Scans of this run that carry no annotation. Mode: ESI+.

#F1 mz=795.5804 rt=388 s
**STRONG (>10%)** 579.5336,778.5573,795.5786
**WEAK (<10%)** 654.5519

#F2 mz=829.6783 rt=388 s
**STRONG (>10%)** 184.0721,742.4815,829.6730
**WEAK (<10%)** 601.4913,631.5641,631.6193,644.5704,646.4798,646.5050,648.6497,649.6300,666.6342,667.6484,675.5446,741.4638,746.5771,769.4725,770.4561,770.4850,771.5612,811.6704,811.7173

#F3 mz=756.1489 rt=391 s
**STRONG (>10%)** 184.0724,185.0764,572.4816,573.4696,576.5325,594.5572,629.5574,738.5867,738.6186,753.5899
**WEAK (<10%)** 124.9988,262.2523,550.4828,558.4988,558.5325,599.5104,601.5080,614.5220,696.4366,696.4614,696.4874,697.4799

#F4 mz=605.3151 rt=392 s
**STRONG (>10%)** 575.3037,605.3127
**WEAK (<10%)** 117.0102,265.2528,347.1735,399.1447,441.2863

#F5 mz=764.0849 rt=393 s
**STRONG (>10%)** 184.0698,578.5162,579.5334,584.5671,623.4989,706.5433,746.6105
**WEAK (<10%)** 185.0703,186.0810,327.2971,584.5459,585.5814,601.5154,606.5345,623.5408,721.4721,728.5981,746.5850,746.6372,747.5574,747.6115,747.6478

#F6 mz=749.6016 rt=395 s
**STRONG (>10%)** 184.0737,364.2620,365.2655,385.2743,386.2783,608.5123
**WEAK (<10%)** 185.0767,186.0774,266.2838,267.2884,279.2687,280.2723,508.2833,509.2845,552.4991,607.5051,731.5211,747.1570

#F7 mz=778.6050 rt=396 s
**STRONG (>10%)** 184.0736,605.5497,637.5157,720.5527,760.6073
**WEAK (<10%)** 262.2534,264.2696,579.5308,580.5485,593.5401,598.5550

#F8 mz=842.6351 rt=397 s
**STRONG (>10%)** 657.5796,784.5840
**WEAK (<10%)** 184.0729

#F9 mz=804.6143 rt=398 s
**STRONG (>10%)** 184.0728,605.5486,619.5633,746.5682

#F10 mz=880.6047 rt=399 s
**STRONG (>10%)** 602.5837,620.6006,782.6480,800.6519,880.6170
**WEAK (<10%)** 184.0712,264.2677,590.5740,604.5959,638.6063,695.4836,695.6122,822.5727,822.5992,862.5967

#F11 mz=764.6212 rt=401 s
**STRONG (>10%)** 184.0733,579.5335,623.5037,706.5385
**WEAK (<10%)** 185.0778,186.0761,705.4666,721.4645,721.4982,729.5897

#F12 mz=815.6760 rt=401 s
**STRONG (>10%)** 184.0728,629.5467,630.5535,755.5942,756.4984,757.6238
**WEAK (<10%)** 185.0769,610.5289,629.5250,631.5641,632.5094,636.5801,653.6205,653.6489,674.5439,732.5582,732.6320,755.5031,755.6258,757.5911,758.5555,797.6667

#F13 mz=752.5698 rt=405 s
**STRONG (>10%)** 262.2535,361.2706,362.2757,363.2821,390.2772,391.2781,392.2854,560.5390,572.5411,574.5516,590.5514,611.5322,734.5619
**WEAK (<10%)** 250.2529,264.2671,280.2644,328.3231,388.2963,389.2955,609.5209,610.5284,750.2026

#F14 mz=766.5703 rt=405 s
**STRONG (>10%)** 184.0733,625.5181,766.5645
**WEAK (<10%)** 264.2675,339.2910

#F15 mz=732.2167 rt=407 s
**STRONG (>10%)** 184.0734,713.6009
**WEAK (<10%)** 124.9989,185.0777,265.2744,548.5416,550.5522,590.5259,591.5248,710.5861,714.6085

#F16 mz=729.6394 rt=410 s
**STRONG (>10%)** 264.2684,265.2722,531.5325,548.5397,549.5427,711.5945
**WEAK (<10%)** 282.2784,519.5333,530.5290,533.5456,567.5511,710.5884

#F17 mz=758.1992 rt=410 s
**STRONG (>10%)** 184.0726
**WEAK (<10%)** 124.9995,185.0759,339.2861,560.5347,755.5972

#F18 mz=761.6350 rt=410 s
**STRONG (>10%)** 124.9999,184.0728,185.0750,759.1617
**WEAK (<10%)** 86.0978,166.0622,184.8569,184.9630,496.3401,497.3421,505.3449,578.5212

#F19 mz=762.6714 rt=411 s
**STRONG (>10%)** 184.0726,185.0753,186.0770,760.1597
**WEAK (<10%)** 86.0974,124.9999,497.3410,498.3464

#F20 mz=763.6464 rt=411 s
**STRONG (>10%)** 184.0728,185.0758,186.0770
**WEAK (<10%)** 124.9991,187.0799,746.6096,761.1555

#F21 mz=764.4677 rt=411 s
**STRONG (>10%)** 184.0728,185.0757,186.0766,187.0804
**WEAK (<10%)** 579.5356,623.5142

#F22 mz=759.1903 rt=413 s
**STRONG (>10%)** 184.0724,578.5518,740.6050,741.6071
**WEAK (<10%)** 124.9992,185.0760,264.2671,560.5352,561.5422,577.5125,579.5504,597.5582,605.5489,735.5556,756.5366,757.5569

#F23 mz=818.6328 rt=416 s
**STRONG (>10%)** 184.0733,633.5811,760.5853
**WEAK (<10%)** 677.5485

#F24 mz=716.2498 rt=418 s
**STRONG (>10%)** 184.0709,325.2537,325.2786,326.2799,339.2976,340.2896,341.2958,376.2617,378.2726,391.2789,450.2829,574.5385,575.4797,575.5089,601.5217
**WEAK (<10%)** 327.2870,377.2554,377.2760,573.5104,575.5596,699.4388,699.4981

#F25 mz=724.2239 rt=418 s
**STRONG (>10%)** 337.2687,339.2939,361.2741,364.2666,484.2802,577.5182,583.5084
**WEAK (<10%)** 109.1023,266.2954,269.2320,279.2774,287.2436,330.2824,361.3017,363.1101,364.2383,484.2650,582.5417

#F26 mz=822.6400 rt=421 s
**STRONG (>10%)** 624.5700,642.5826,804.6341,822.6354
**WEAK (<10%)** 184.0726,262.2508,264.2682,339.2946,612.5745,660.5979,681.5776

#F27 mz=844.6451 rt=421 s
**STRONG (>10%)** 659.5971,786.6013
**WEAK (<10%)** 184.0740

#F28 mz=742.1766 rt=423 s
**STRONG (>10%)** 264.2677,278.2821,550.5512,562.5560,568.5689,601.5114,627.5332,724.5952
**WEAK (<10%)** 184.0746,252.2658,341.2974,532.5417,544.5245,544.5364,544.5663,546.5686,580.5630,601.5472,603.5236,627.5779,725.5259

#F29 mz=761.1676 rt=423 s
**STRONG (>10%)** 184.0728
**WEAK (<10%)** 86.0973,124.9997,185.0759

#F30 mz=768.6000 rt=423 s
**STRONG (>10%)** 341.3040,627.5314
**WEAK (<10%)** 203.1790,330.2786,625.5327,766.0972

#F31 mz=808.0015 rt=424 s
**STRONG (>10%)** 262.2517,609.5743,627.5872,789.6420
**WEAK (<10%)** 184.0731,263.2558,611.5933,625.5059,626.5873,626.6088,645.5798,645.6046,749.5045,749.5835,786.5987,790.6511

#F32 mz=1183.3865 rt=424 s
**STRONG (>10%)** 937.1045,993.6481,1050.1946,1120.3567,1120.6936,1183.3829
**WEAK (<10%)** 289.1498,588.3110,614.3267,803.4072,831.0267,887.5663,902.4710,1014.5559,1087.3325,1087.6779,1123.7222,1124.2280,1139.3619,1173.2504,1173.2838,1177.7115

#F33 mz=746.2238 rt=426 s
**STRONG (>10%)** 603.5313,604.5377,605.5417
**WEAK (<10%)** 184.0730

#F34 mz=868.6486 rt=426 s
**STRONG (>10%)** 683.5958,810.6005
**WEAK (<10%)** 184.0730

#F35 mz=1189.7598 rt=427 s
**STRONG (>10%)** 1121.0292,1184.0529,1184.3896
**WEAK (<10%)** 289.1505,614.3297,937.6096,938.1104,994.1470,994.6504,1050.6890,1051.1956,1088.0005,1120.6997,1121.3588,1124.2319,1124.7275,1140.0331,1173.7649,1174.2677,1178.0496,1178.3781,1183.7202

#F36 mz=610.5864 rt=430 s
**STRONG (>10%)** 59.0630,264.2681,574.5525,592.5649,610.5847
**WEAK (<10%)** 252.2683,282.2768,311.2555,312.2605,313.2615,337.2758,338.2785,339.2816,534.5283,552.5330,562.5567,575.4895,593.5086

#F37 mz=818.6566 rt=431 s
**STRONG (>10%)** 184.0731,633.5802,760.5853

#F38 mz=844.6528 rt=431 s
**STRONG (>10%)** 659.5969,786.5980
**WEAK (<10%)** 184.0722

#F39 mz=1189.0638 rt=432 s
**STRONG (>10%)** 993.6556,1120.3639,1183.3765,1183.7227,1189.0634
**WEAK (<10%)** 289.1539,588.3389,614.3256,774.6036,887.5746,937.1257,1050.1904,1120.3276,1120.3898,1120.6779,1120.7142,1123.7197,1173.2640,1177.6765,1177.7269,1184.0320,1184.0690

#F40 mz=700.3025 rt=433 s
**STRONG (>10%)** 309.2461,311.2596,313.2704,313.2925,339.2870,364.2605,390.2586,390.2790,559.5051

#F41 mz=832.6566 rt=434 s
**STRONG (>10%)** 184.0728,774.5987,832.6546
**WEAK (<10%)** 647.5917,814.6533

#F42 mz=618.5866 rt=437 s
**STRONG (>10%)** 264.2685,588.5660,600.5724,618.5797
**WEAK (<10%)** 136.1163,252.2629,252.2818,262.2495,282.2785,290.2892,337.2673,353.2931,356.3665,396.3438,569.3312,600.4847,600.5098,600.5423

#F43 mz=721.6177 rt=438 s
**STRONG (>10%)** 184.0733,185.0764,580.5340
**WEAK (<10%)** 579.5317

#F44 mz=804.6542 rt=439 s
**STRONG (>10%)** 184.0731,388.2617,417.3351,663.5690,746.6029
**WEAK (<10%)** 415.3207,540.3472,619.5657

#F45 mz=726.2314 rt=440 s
**STRONG (>10%)** 308.2965,337.2768,339.2885,388.2677,390.2786,585.5143,708.5403
**WEAK (<10%)** 135.1220,339.3185,553.6337

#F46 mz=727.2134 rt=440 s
**STRONG (>10%)** 339.2888,340.2881,389.2604,390.2721,390.2898,462.2965,464.3097,587.5421,710.5460
**WEAK (<10%)** 292.3052,305.2867,308.2990,338.2625,388.2676,391.2795,444.2743,444.2957,586.5120

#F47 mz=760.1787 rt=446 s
**STRONG (>10%)** 184.0735
**WEAK (<10%)** 125.0010,185.0770,741.6307,742.6376

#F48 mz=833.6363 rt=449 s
**STRONG (>10%)** 184.0720,605.5502,648.5979,650.5825,746.5712,774.5781,788.6231
**WEAK (<10%)** 467.3558,647.5980,653.6014,815.6753

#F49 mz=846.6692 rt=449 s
**STRONG (>10%)** 661.6108,788.6145
**WEAK (<10%)** 184.0728

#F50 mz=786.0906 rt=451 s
**STRONG (>10%)** 184.0733,588.5718,606.5833,767.6492,768.6332
**WEAK (<10%)** 124.9997,185.0771,263.2563,264.2683,576.5721,605.6023,623.6176

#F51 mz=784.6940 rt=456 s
**STRONG (>10%)** 604.6000,622.6118,766.6439
**WEAK (<10%)** 184.0732,284.2941,586.5897

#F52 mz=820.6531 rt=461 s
**STRONG (>10%)** 184.0738,635.5872,641.6245,762.5950,803.6769
**WEAK (<10%)** 605.6029,623.6049,623.6340,633.5774,634.5731,640.6240,761.5851,785.6630,818.0195

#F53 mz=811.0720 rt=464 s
**STRONG (>10%)** 630.6165,648.6275,792.6693
**WEAK (<10%)** 184.0724,264.2668,266.2831,284.2948,612.6063,631.6208,649.6303

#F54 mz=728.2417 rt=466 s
**STRONG (>10%)** 339.2888,390.2715,587.5394
**WEAK (<10%)** 247.2392,292.2915,337.2716,392.2878,462.2896,462.3138,464.3157,710.5480

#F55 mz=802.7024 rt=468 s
**STRONG (>10%)** 184.0728,604.5922,621.5980,622.6030,640.6179,784.6551
**WEAK (<10%)** 264.2671,265.2713,592.5911,602.5856,603.5877,606.6024,620.5952,783.6555

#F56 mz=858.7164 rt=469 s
**STRONG (>10%)** 673.6095,858.7077
**WEAK (<10%)** 59.0632,184.0755,339.2856,628.5884,673.5781,673.6434,763.5253,782.6432,782.6637,800.6730,813.6851,841.6943,855.9543

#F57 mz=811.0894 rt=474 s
**STRONG (>10%)** 264.2678,612.6057,630.6153,631.6221,648.6271,792.6671,793.6703
**WEAK (<10%)** 252.2678,265.2708,282.2786,600.6057,613.6094,614.6208

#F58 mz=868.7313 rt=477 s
**STRONG (>10%)** 630.6166,792.6699,868.7321
**WEAK (<10%)** 59.0630,184.0734,264.2680,612.6026,648.6289,810.6783,865.9617

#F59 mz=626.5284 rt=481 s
**STRONG (>10%)** 353.2679,355.2842,549.4936,608.6229,626.5336
**WEAK (<10%)** 284.2968,285.3057,296.3285,304.3058,309.2428,327.2518,341.3622,367.3257,381.3015,383.3088,521.4498,549.5095,590.6081,591.5777,607.6015,609.5067,609.5944

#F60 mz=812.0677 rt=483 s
**STRONG (>10%)** 262.2525,263.2560,613.6086,631.6203,650.6418,793.6727
**WEAK (<10%)** 601.6054,615.6255,630.6177,632.6323,649.6295,752.5827,794.6662

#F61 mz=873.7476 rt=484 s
**STRONG (>10%)** 184.0733,688.6273,815.6982
**WEAK (<10%)** 687.6251,689.6455

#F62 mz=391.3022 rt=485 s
**STRONG (>10%)** 149.0235,167.0342
**WEAK (<10%)** 71.0884,113.1326,261.1496,279.1587

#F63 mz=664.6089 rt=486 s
**STRONG (>10%)** 270.2291,287.2356,288.2397,341.3045,342.3084,343.3112,361.2733,362.2755,363.2780,629.5394,647.5497
**WEAK (<10%)** 189.1631,203.1786,204.1813,269.2264,271.2310,289.2427,496.2756,552.3242,608.3866,646.5461

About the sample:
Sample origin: Mus musculus
Study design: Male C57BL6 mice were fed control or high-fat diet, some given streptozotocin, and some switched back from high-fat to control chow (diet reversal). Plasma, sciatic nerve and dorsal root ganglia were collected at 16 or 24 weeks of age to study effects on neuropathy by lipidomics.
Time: 24 weeks of age
Strain: C57BL/6
Treatment: high-fat diet, diet reversed to control
Material: sciatic nerve
Title: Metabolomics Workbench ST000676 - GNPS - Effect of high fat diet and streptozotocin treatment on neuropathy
